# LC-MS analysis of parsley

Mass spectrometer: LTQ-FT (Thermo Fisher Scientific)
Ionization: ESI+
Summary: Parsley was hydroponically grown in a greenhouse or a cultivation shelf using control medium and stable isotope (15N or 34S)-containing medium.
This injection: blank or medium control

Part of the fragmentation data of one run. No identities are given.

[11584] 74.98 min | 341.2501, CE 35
109.039	2
120.937	4
135.045	4
247.263	3
305.199	4
323.203	100

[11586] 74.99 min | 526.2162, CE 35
238.226	14
265.022	13
282.162	15
327.254	45
344.209	36
377.156	15
395.304	31
405.899	31
409.488	20
412.921	19
415.420	15
438.285	19
468.082	28
481.890	14
498.278	92
507.510	56
508.209	100
509.146	44

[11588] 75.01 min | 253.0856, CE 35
124.001	3
128.869	15
129.843	8
151.038	100
151.974	65
152.906	3
166.142	3
167.095	3
168.153	5
169.178	3
185.112	5
197.128	6
211.098	3
225.221	6
226.131	6
236.047	11
238.015	9
239.095	12

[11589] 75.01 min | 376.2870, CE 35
138.097	21
145.019	11
153.178	14
156.881	13
163.124	19
255.301	14
262.258	17
287.104	16
300.243	16
315.852	16
326.964	13
332.028	17
333.977	22
340.669	23
341.390	65
345.127	12
358.334	100
359.239	73

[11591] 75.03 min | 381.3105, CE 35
237.003	2
303.310	5
311.345	8
317.979	3
321.387	5
328.304	18
329.236	18
335.378	2
346.297	100
347.223	13
363.257	73
364.242	60

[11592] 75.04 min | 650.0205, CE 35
341.230	44
397.066	70
405.421	50
424.867	32
439.319	31
447.488	32
459.434	78
462.566	54
489.331	47
515.239	50
531.567	46
561.410	79
569.741	36
576.868	70
589.491	56
613.995	100
622.466	43
631.657	91

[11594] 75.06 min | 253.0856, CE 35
129.093	11
130.073	7
151.074	100
151.931	54
168.219	3
170.221	3
180.129	3
181.945	4
185.180	3
195.080	2
197.165	5
198.120	8
208.149	5
225.142	6
226.117	10
236.170	5
239.218	19
239.948	2

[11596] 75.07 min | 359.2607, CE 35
172.943	3
235.226	3
246.191	3
251.285	10
255.010	2
265.311	9
271.184	3
283.071	5
301.180	4
323.381	7
324.392	3
327.325	4
341.192	100
342.043	4
357.304	4

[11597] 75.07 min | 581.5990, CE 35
275.044	34
293.159	77
308.025	60
321.029	42
335.278	47
351.203	56
363.378	34
377.002	37
378.969	40
395.269	35
409.299	96
425.437	37
506.809	68
521.406	100
523.567	89
539.900	38
563.022	65
564.171	86

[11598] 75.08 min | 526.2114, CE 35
204.884	13
225.993	13
279.223	25
280.136	15
306.980	20
320.321	29
335.334	23
389.112	12
435.321	21
455.805	19
463.275	14
465.160	28
477.677	15
483.059	12
491.115	21
507.608	53
508.431	100
509.313	32

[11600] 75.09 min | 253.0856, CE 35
128.967	9
129.978	3
150.932	100
152.017	42
168.047	3
170.161	4
183.152	4
186.077	3
191.019	3
197.178	5
198.100	6
225.162	5
226.130	16
235.252	4
236.171	8
237.985	14
239.016	21
251.137	3

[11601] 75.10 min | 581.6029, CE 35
268.332	20
279.113	22
293.115	35
325.149	38
353.255	21
379.850	20
449.180	32
457.252	18
475.671	22
492.500	19
495.314	19
507.267	42
521.353	55
521.988	32
523.930	25
535.384	36
563.353	93
564.292	100
